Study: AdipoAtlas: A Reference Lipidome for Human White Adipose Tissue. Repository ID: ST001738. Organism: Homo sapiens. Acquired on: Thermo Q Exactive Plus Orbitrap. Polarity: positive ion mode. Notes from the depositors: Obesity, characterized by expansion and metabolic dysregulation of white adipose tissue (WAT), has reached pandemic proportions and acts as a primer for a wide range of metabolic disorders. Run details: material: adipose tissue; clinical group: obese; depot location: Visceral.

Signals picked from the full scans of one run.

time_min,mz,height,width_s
43.23,105.954,2.7e6,4
43.24,103.956,5.7e6,4
43.27,158.027,2.6e7,8
43.28,214.084,2.2e6,9
43.29,105.954,2.9e6,12
43.29,199.189,2.1e6,110
43.29,159.011,2.0e6,8
43.30,141.000,7.8e6,4
43.30,226.952,4.0e6,10
43.34,125.986,2.1e6,72
43.35,149.023,3.2e6,7
43.36,159.011,2.0e6,3
43.37,214.084,2.6e6,8
43.40,103.956,5.9e6,5
43.40,149.023,3.5e6,2
43.41,141.000,7.7e6,8
43.42,100.076,4.2e6,11
43.42,145.017,2.6e6,7
43.43,158.027,2.6e7,18
43.43,226.952,4.1e6,3
43.43,214.084,2.6e6,7
43.44,100.076,3.8e6,3
43.46,149.023,3.6e6,25
43.47,103.956,5.8e6,3
43.48,145.017,2.4e6,2
43.48,214.095,2.2e6,20
43.48,159.011,2.2e6,3
43.50,141.001,7.8e6,5
43.52,144.982,2.4e7,5
43.52,100.076,4.0e6,10
43.53,226.952,4.4e6,5
43.53,159.011,2.2e6,3
43.57,141.001,8.2e6,8
43.58,144.982,2.2e7,3
43.60,214.086,2.9e6,8
43.61,159.011,2.2e6,15
43.61,226.952,4.1e6,12
43.63,164.013,3.3e6,6
43.63,145.017,2.6e6,13
43.64,103.956,6.0e6,6
43.67,103.956,5.7e6,2
43.67,100.076,3.9e6,5
43.68,214.084,2.4e6,24
43.69,141.001,7.9e6,8
43.71,144.982,2.4e7,5
43.71,103.132,8.3e6,3
43.71,105.954,3.1e6,20
43.72,146.980,1.1e7,29
43.74,145.017,2.3e6,4
43.77,103.956,5.9e6,4
43.77,145.017,2.5e6,4
43.78,226.952,4.0e6,3
43.80,103.956,5.9e6,3
43.80,214.095,2.3e6,24
43.81,226.952,3.9e6,7
43.82,144.982,2.4e7,4
43.82,164.013,3.1e6,4
43.82,159.011,2.0e6,4
43.85,103.956,5.8e6,3
43.85,214.084,2.1e6,9
43.87,145.017,2.6e6,5
43.88,159.011,2.4e6,13
43.90,164.013,3.4e6,7
43.90,145.017,2.5e6,5
43.91,100.076,4.1e6,12
43.92,103.956,5.9e6,3
43.94,144.982,2.4e7,5
43.94,103.956,6.1e6,4
43.94,215.089,2.6e6,226
43.95,158.027,2.7e7,8
43.95,214.084,2.4e6,17
43.95,125.987,2.1e6,38
43.96,105.954,3.0e6,22
43.97,141.000,7.4e6,3
44.00,226.952,4.1e6,6
44.00,164.013,3.1e6,4
44.01,103.956,6.1e6,2
44.02,144.982,2.3e7,4
44.02,141.000,7.7e6,2
44.02,149.023,3.5e6,10
44.03,226.952,4.0e6,8
44.06,164.013,3.1e6,6
44.07,103.956,6.2e6,3
44.10,159.011,2.1e6,2
44.11,158.027,2.6e7,8
44.14,100.076,4.3e6,17
44.15,164.013,3.4e6,5
44.16,144.982,2.4e7,10
44.16,226.952,4.2e6,16
44.23,159.011,2.3e6,7
44.23,214.095,2.0e6,29
44.25,158.027,2.6e7,8
44.25,214.085,2.1e6,6
44.27,144.982,2.4e7,8
44.27,103.956,5.8e6,3
44.28,125.986,2.0e6,35
44.29,214.084,2.7e6,14
44.31,158.027,2.6e7,3
44.32,164.013,3.0e6,7
44.35,144.982,2.4e7,6
